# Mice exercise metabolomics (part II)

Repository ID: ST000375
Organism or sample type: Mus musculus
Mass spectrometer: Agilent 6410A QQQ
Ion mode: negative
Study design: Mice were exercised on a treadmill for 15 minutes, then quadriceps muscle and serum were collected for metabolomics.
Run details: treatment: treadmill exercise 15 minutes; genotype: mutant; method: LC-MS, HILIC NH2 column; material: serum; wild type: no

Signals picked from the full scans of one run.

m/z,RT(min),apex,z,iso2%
249.037,18.83,2.5e3,-,-
85.032,18.83,2.1e3,-,-
115.079,18.85,8.3e2,-,-
257.820,18.86,1.3e3,-,-
199.807,18.86,1.3e3,-,-
209.936,18.88,1.5e3,-,-
219.847,18.88,1.1e3,-,-
297.825,18.88,9.1e2,-,-
157.125,18.90,1.6e3,-,-
470.258,18.90,9.9e2,-,-
194.911,18.91,1.0e3,-,-
209.939,18.93,1.4e3,-,-
168.994,18.95,1.2e3,-,-
250.985,18.95,9.4e2,-,-
285.099,18.95,8.1e2,-,-
214.918,18.96,1.3e3,-,-
345.094,18.96,1.0e3,-,-
116.965,18.96,9.4e2,-,-
221.845,18.96,8.7e2,-,-
274.054,18.98,1.3e3,-,-
176.047,18.98,1.2e3,-,-
294.000,18.98,9.1e2,-,-
311.906,18.98,8.3e2,-,-
487.285,19.00,2.3e3,-,-
234.923,19.00,2.2e3,-,-
325.021,19.00,2.2e3,1,-
261.058,19.00,1.2e3,-,-
138.943,19.00,9.6e2,-,-
160.844,19.01,1.6e3,-,-
289.913,19.01,9.7e2,-,-
248.045,19.01,9.7e2,-,-
136.938,19.03,1.9e3,-,-
214.915,19.03,1.4e3,-,-
257.822,19.05,1.5e3,-,-
134.896,19.05,1.3e3,-,-
312.909,19.06,1.6e3,-,-
345.091,19.06,1.2e3,-,-
250.982,19.06,1.0e3,-,-
209.936,19.08,1.7e3,-,-
212.927,19.08,8.7e2,-,-
249.040,19.10,3.0e3,-,-
192.025,19.10,1.2e3,-,-
327.020,19.11,1.2e3,-,-
155.949,19.11,8.9e2,-,-
219.849,19.13,1.1e3,-,-
214.919,19.13,1.0e3,-,-
114.928,19.13,8.4e2,-,-
314.906,19.15,8.7e2,-,-
635.357,19.15,8.0e2,-,-
339.036,19.16,1.3e3,-,-
366.889,19.16,1.0e3,-,-
258.923,19.18,3.1e3,-,-
196.908,19.18,1.2e3,-,-
176.050,19.18,1.0e3,-,-
285.103,19.18,9.0e2,-,-
336.901,19.20,2.0e3,-,-
162.841,19.21,1.7e3,-,-
256.240,19.21,8.9e2,-,-
290.908,19.21,7.9e2,-,-
245.959,19.23,8.3e2,-,-
167.981,19.25,2.2e3,-,-
503.277,19.25,1.1e3,-,-
257.930,19.25,9.0e2,-,-
156.946,19.25,7.8e2,-,-
194.908,19.26,1.1e3,-,-
219.847,19.26,1.1e3,-,-
78.961,19.26,1.1e3,-,-
116.965,19.28,8.8e2,-,-
330.925,19.30,9.9e2,-,-
283.266,19.31,1.8e3,-,-
489.281,19.31,1.2e3,1,-
366.890,19.35,1.3e3,-,-
233.927,19.36,2.9e3,-,-
173.960,19.36,1.8e3,-,-
339.040,19.36,1.3e3,-,-
255.828,19.36,1.1e3,-,-
143.114,19.38,9.5e2,-,-
158.929,19.43,1.2e3,-,-
306.079,19.45,3.2e3,1,-
346.059,19.45,2.3e3,-,-
504.000,19.45,2.2e3,1,-
521.937,19.45,1.5e3,-,-
483.985,19.45,1.3e3,-,-
272.887,19.45,8.9e2,-,-
111.010,19.45,8.2e2,-,-
499.956,19.46,2.2e3,-,-
853.051,19.46,2.0e3,-,-
464.980,19.46,1.9e3,-,-
501.948,19.46,1.6e3,-,-
485.975,19.46,1.5e3,-,-
408.014,19.46,1.1e3,-,-
539.909,19.46,9.1e2,-,-
891.006,19.46,9.0e2,-,-
537.913,19.48,1.5e3,-,-
261.062,19.48,1.2e3,-,-
283.269,19.51,1.6e3,-,-
176.047,19.53,1.2e3,-,-
249.039,19.55,2.5e3,-,-
433.297,19.56,1.2e3,-,-
197.810,19.58,2.1e3,-,-
